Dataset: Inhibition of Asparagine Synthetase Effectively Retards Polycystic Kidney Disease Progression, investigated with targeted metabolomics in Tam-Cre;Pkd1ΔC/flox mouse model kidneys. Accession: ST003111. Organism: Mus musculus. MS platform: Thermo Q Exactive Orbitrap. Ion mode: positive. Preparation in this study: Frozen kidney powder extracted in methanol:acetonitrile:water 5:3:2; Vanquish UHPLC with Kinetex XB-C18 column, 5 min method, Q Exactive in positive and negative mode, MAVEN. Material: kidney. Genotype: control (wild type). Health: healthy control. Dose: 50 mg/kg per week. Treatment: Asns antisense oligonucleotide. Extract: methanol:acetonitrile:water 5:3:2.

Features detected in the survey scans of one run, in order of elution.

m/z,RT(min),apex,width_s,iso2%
144.982,2.67,1.3e6,5,-
111.020,2.68,9.0e5,10,-
338.342,2.68,1.7e6,4,-
385.293,2.68,8.0e5,2,-
454.389,2.68,6.0e5,5,-
174.128,2.68,2.4e5,112,-
305.303,2.68,1.1e5,9,-
336.311,2.70,1.3e6,2,-
341.266,2.70,9.7e5,2,-
319.284,2.70,7.4e5,2,-
175.098,2.70,1.4e5,5,-
362.326,2.70,1.2e5,1,-
364.342,2.70,9.5e4,2,-
98.512,2.70,1.2e6,5,-
430.389,2.70,1.2e5,5,-
354.246,2.71,8.5e4,2,-
702.537,2.72,1.3e5,3,-
368.425,2.72,1.0e5,24,-
360.362,2.72,1.3e6,5,3
128.118,2.72,1.2e6,2,-
126.103,2.72,1.0e6,2,-
658.510,2.72,3.7e5,3,11
151.098,2.72,3.1e5,4,-
70.065,2.72,2.9e5,2,-
270.316,2.72,2.4e5,8,-
101.108,2.72,1.7e5,1,-
125.107,2.72,1.6e5,1,-
152.118,2.72,1.4e5,3,-
800.617,2.72,8.4e4,4,-
630.379,2.72,8.4e4,6,-
140.082,2.73,1.9e6,2,-
87.092,2.73,1.4e6,1,-
123.079,2.73,1.1e6,2,7
97.076,2.73,1.0e6,1,-
111.092,2.73,9.6e5,1,-
101.071,2.73,9.5e5,2,-
101.035,2.73,7.9e5,7,-
95.061,2.73,6.4e5,1,-
122.071,2.73,5.6e5,2,-
112.087,2.73,5.3e5,2,-
